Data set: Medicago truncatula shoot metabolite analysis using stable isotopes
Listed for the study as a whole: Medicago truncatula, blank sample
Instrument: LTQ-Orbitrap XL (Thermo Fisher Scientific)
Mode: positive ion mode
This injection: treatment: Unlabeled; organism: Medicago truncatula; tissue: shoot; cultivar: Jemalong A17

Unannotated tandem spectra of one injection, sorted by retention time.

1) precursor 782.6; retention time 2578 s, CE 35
765.7  100; 724.4  59; 703.9  13; 693.8  12; 685.7  17; 671.4  16; 643.5  26; 611.6  15; 600.6  40; 563.5  14; 521.5  27; 520.6  58; 503.5  57; 502.6  57

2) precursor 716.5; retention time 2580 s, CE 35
575.5  100

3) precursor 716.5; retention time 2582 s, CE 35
575.5  100

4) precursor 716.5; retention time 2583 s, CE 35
575.5  100

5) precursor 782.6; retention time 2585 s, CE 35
764.5  6; 750.3  4; 739.8  4; 723.5  46; 722.4  100; 721.5  19; 695.3  7; 684.9  4; 683.7  4; 599.6  13; 598.3  16; 520.4  24; 502.5  50; 450.9  6

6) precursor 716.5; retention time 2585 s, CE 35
575.5  100

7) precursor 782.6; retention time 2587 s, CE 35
739.9  4; 723.5  38; 722.5  100; 721.8  24; 601.4  4; 599.4  11; 598.5  17; 576.0  3; 520.4  20; 502.5  49

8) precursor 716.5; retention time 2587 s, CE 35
575.5  100

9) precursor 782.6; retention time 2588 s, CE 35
723.6  15; 722.5  100; 721.8  28; 684.7  4; 599.7  10; 598.6  14; 585.8  8; 520.5  22; 502.5  24

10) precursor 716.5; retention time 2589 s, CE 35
575.5  100

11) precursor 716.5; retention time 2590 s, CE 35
575.5  100

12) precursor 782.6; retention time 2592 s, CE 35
764.4  5; 763.4  9; 723.3  12; 722.5  100; 721.7  15; 599.5  8; 598.6  9; 597.8  5; 575.8  3; 520.4  21; 503.6  5; 502.5  38; 500.7  4; 363.5  4

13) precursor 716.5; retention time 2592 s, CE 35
575.5  100

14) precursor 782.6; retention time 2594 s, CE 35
723.5  32; 722.6  100; 721.9  55; 599.5  12; 598.5  11; 584.5  4; 520.4  44; 502.4  60

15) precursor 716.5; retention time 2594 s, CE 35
575.5  100

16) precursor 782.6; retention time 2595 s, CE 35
764.5  10; 723.6  49; 722.5  100; 721.8  28; 670.5  5; 641.7  8; 599.7  11; 598.7  12; 584.7  6; 576.5  9; 520.6  24; 502.4  51; 446.6  5; 315.5  4

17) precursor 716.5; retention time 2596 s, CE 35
575.5  100

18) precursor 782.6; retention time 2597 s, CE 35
763.6  5; 750.6  6; 723.5  52; 722.4  100; 721.6  22; 719.7  4; 599.5  5; 598.5  10; 597.8  4; 576.7  7; 520.4  27; 517.4  4; 502.4  43; 338.4  4

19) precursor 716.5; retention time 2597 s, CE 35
575.5  100

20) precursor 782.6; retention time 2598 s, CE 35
765.5  49; 729.7  17; 724.3  69; 723.1  57; 655.8  28; 642.7  17; 599.6  17; 581.5  21; 521.3  46; 520.2  40; 509.3  18; 503.5  100; 502.3  88; 460.5  19

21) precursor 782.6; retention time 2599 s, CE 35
723.4  24; 722.4  100; 720.9  4; 620.7  5; 598.6  14; 585.3  4; 520.3  17; 502.3  14

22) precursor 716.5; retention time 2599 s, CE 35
575.5  100

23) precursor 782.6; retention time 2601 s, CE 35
763.6  5; 746.9  4; 723.4  32; 722.4  100; 721.4  16; 599.5  4; 597.5  8; 520.6  21; 502.5  14

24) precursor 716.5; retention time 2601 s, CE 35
575.5  100

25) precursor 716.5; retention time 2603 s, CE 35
575.5  100

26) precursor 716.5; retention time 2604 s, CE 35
575.5  100

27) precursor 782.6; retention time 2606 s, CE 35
764.0  3; 723.6  22; 722.5  100; 721.6  11; 598.6  14; 550.4  3; 520.5  21; 502.5  15; 443.6  4

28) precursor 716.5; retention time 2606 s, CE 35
575.5  100

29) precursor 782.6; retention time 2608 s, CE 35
763.5  4; 739.7  4; 723.4  53; 722.4  100; 721.4  12; 599.6  4; 598.6  14; 597.6  4; 588.1  4; 524.4  4; 520.4  15; 519.6  8; 502.6  17; 376.5  5

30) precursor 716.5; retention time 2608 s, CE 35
575.5  100

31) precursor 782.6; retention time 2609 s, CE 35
723.4  17; 722.4  100; 598.7  8; 520.5  14; 502.4  21

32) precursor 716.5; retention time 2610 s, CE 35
575.5  100

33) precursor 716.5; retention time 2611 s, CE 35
575.5  100

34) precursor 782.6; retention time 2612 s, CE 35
725.7  33; 724.7  52; 723.6  31; 685.6  74; 683.4  42; 621.4  55; 619.4  24; 611.4  36; 592.5  40; 529.7  24; 521.4  69; 520.6  36; 503.4  100; 469.6  54

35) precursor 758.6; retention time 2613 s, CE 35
741.1  39; 676.7  59; 659.5  41; 617.1  53; 605.5  42; 600.7  88; 599.5  100; 576.3  37; 573.7  37; 502.8  64; 501.4  40; 496.5  66; 478.5  91; 381.3  37

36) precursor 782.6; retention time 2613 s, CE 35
764.7  6; 723.4  25; 722.3  100; 692.6  3; 599.4  12; 598.5  12; 520.4  13; 502.5  18; 500.5  4

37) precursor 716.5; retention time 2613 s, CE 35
575.5  100

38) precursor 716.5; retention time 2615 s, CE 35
575.5  100

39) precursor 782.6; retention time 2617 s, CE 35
763.8  4; 750.7  4; 723.4  32; 722.5  100; 721.5  20; 692.6  4; 641.7  3; 598.5  15; 525.5  3; 520.5  31; 502.5  28; 457.2  3

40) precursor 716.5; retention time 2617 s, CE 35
575.5  100

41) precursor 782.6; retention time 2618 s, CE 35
764.4  4; 736.5  6; 723.4  48; 722.5  100; 721.8  14; 701.6  10; 642.3  17; 599.5  11; 598.6  11; 520.3  11; 502.4  36; 493.6  5; 485.2  4; 479.3  5

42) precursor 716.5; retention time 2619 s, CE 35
575.5  100

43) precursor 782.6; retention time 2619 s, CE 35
765.4  64; 760.8  19; 724.4  41; 723.5  74; 685.8  16; 667.7  35; 621.7  17; 600.3  24; 521.3  43; 520.3  100; 503.4  38; 502.5  74; 430.4  12; 282.5  12

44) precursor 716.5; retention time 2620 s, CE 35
575.5  100

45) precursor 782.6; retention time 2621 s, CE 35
765.8  66; 724.6  67; 723.7  89; 685.8  31; 666.4  29; 609.1  34; 607.7  23; 600.7  26; 586.8  24; 575.3  22; 521.3  62; 520.1  31; 503.3  100; 502.5  67

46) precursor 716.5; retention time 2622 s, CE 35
575.5  100

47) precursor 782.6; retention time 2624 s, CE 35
764.5  10; 738.8  7; 723.4  32; 722.4  100; 666.4  3; 617.2  4; 599.5  4; 598.4  11; 597.5  4; 595.1  4; 528.7  7; 520.4  23; 502.4  52; 365.3  4

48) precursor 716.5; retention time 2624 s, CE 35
575.5  100

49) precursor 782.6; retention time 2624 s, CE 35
765.6  38; 750.8  23; 724.7  53; 723.8  31; 661.3  21; 635.2  23; 611.9  26; 600.6  26; 549.6  25; 521.5  72; 520.6  51; 503.5  93; 502.4  100; 483.1  28

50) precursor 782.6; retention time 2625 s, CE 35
763.9  10; 750.6  3; 743.4  4; 723.4  22; 722.5  100; 721.3  8; 692.4  5; 672.2  4; 641.5  5; 627.7  7; 599.8  3; 598.5  20; 520.5  26; 502.4  43

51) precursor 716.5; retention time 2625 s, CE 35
575.5  100

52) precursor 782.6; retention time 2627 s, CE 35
764.6  5; 763.5  4; 723.4  20; 722.4  100; 706.9  3; 599.7  5; 598.7  11; 597.9  4; 526.7  3; 520.5  21; 502.6  21; 397.0  3

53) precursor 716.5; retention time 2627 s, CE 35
575.5  100

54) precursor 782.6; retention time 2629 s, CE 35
764.7  8; 763.4  3; 723.4  19; 722.3  100; 706.5  3; 701.5  3; 599.4  10; 598.5  19; 597.6  3; 585.9  3; 520.4  48; 502.6  9

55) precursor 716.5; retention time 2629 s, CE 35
575.4  100

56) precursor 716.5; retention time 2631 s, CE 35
575.5  100

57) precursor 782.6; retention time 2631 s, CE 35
765.4  22; 751.4  20; 724.6  48; 723.4  53; 705.4  19; 610.4  18; 607.5  34; 600.7  24; 537.7  17; 521.5  59; 520.4  17; 509.6  18; 503.4  39; 502.5  100

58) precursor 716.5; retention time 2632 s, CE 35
575.5  100

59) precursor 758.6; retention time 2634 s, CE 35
741.5  26; 739.7  64; 723.0  22; 721.5  22; 720.3  21; 699.7  29; 601.0  32; 599.4  100; 535.5  33; 502.6  91; 496.5  52; 478.7  35; 465.7  37; 346.1  25

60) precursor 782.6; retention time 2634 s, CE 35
750.4  8; 737.2  6; 735.2  4; 729.8  3; 723.5  27; 722.4  100; 721.2  12; 661.7  5; 598.5  15; 559.1  5; 520.4  23; 505.6  3; 502.5  30; 392.5  3

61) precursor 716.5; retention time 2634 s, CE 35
575.5  100

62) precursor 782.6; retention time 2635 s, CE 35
765.7  28; 751.3  33; 723.8  58; 709.8  19; 655.5  26; 642.4  20; 611.5  17; 600.7  38; 521.4  26; 520.3  48; 503.5  68; 502.5  100; 333.2  19; 307.4  28

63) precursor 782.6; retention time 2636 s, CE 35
750.3  5; 723.5  27; 722.3  100; 708.5  3; 641.5  3; 599.5  3; 598.6  11; 576.9  5; 522.0  4; 520.5  16; 502.5  28

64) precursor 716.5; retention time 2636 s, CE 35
575.5  100

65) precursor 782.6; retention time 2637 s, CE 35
765.4  44; 724.6  65; 723.6  86; 698.5  30; 611.6  29; 599.9  45; 586.6  22; 554.7  22; 521.3  33; 520.5  44; 503.5  100; 502.5  72; 407.4  26; 377.5  30

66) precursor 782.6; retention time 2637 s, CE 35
764.0  3; 723.6  28; 722.4  100; 721.4  16; 691.9  4; 599.5  6; 598.5  13; 585.7  7; 525.3  6; 520.4  22; 502.5  23

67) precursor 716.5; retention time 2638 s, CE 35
575.5  100

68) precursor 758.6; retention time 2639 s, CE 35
746.5  14; 740.8  19; 697.4  14; 646.0  13; 615.8  20; 601.6  15; 600.6  23; 599.5  56; 535.5  56; 520.6  17; 503.3  39; 502.0  20; 476.5  23; 465.3  100

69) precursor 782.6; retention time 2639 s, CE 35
736.5  4; 723.5  35; 722.5  100; 721.9  42; 684.3  4; 648.3  4; 642.3  4; 640.9  6; 598.4  18; 585.4  5; 528.5  9; 520.2  30; 502.5  32; 454.6  4

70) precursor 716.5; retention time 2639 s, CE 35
575.5  100

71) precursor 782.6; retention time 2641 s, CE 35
750.6  7; 723.4  35; 722.4  100; 598.6  15; 597.7  4; 584.9  3; 520.4  18; 502.3  36

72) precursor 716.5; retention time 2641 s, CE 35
575.5  100

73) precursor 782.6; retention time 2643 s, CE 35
764.5  6; 738.9  7; 723.6  35; 723.0  41; 722.4  100; 721.6  37; 697.0  5; 678.6  7; 609.2  5; 599.5  10; 598.5  44; 520.4  48; 502.4  47; 379.2  5

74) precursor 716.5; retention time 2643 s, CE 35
575.5  100

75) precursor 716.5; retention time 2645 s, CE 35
575.5  100

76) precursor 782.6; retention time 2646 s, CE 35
764.5  7; 739.5  5; 723.3  21; 722.4  100; 598.5  12; 539.5  4; 520.4  6; 519.7  4; 502.3  31; 497.6  3; 482.5  4

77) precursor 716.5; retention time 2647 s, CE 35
575.5  100

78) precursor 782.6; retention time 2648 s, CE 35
723.6  40; 722.6  100; 721.7  23; 719.0  4; 648.4  6; 627.9  4; 599.5  5; 598.6  19; 557.4  6; 539.6  4; 520.6  15; 502.4  30; 500.5  6; 467.5  4

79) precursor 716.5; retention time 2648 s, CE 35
575.5  100

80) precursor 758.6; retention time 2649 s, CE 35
689.5  11; 599.6  16; 573.6  7; 551.5  5; 536.4  16; 535.4  100; 503.6  5; 502.4  6; 478.7  9; 477.7  6; 475.5  5; 466.4  6; 465.3  98; 313.2  4

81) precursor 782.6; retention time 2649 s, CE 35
763.6  5; 723.5  43; 722.4  100; 721.7  13; 653.8  5; 599.7  11; 598.9  16; 597.6  8; 585.6  5; 520.4  13; 502.6  33; 501.9  5; 478.4  4; 262.4  4

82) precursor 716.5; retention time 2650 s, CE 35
575.5  100

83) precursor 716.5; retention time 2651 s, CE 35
575.5  100

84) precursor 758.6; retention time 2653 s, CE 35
738.6  5; 715.7  6; 689.3  9; 679.3  4; 601.5  6; 600.5  6; 599.5  14; 597.6  4; 573.6  8; 536.5  15; 535.4  69; 496.5  7; 476.4  5; 465.3  100

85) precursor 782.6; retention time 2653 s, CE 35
723.6  19; 722.6  100; 721.9  13; 682.7  6; 599.5  7; 598.5  4; 597.8  3; 525.7  4; 520.4  17; 502.5  32

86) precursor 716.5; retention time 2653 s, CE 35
575.5  100

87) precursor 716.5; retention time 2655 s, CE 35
575.5  100

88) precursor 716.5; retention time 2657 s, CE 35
575.5  100

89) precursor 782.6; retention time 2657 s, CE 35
765.2  31; 747.3  43; 724.7  100; 723.4  73; 685.7  23; 629.5  25; 621.6  23; 600.7  29; 521.5  67; 519.9  48; 503.4  59; 502.4  82; 485.8  23; 465.5  24

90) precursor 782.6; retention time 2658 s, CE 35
723.7  26; 723.1  4; 722.5  100; 721.4  8; 719.6  3; 694.1  4; 688.0  5; 599.5  5; 598.5  9; 520.4  11; 502.5  38

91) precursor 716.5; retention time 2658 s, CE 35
575.5  100
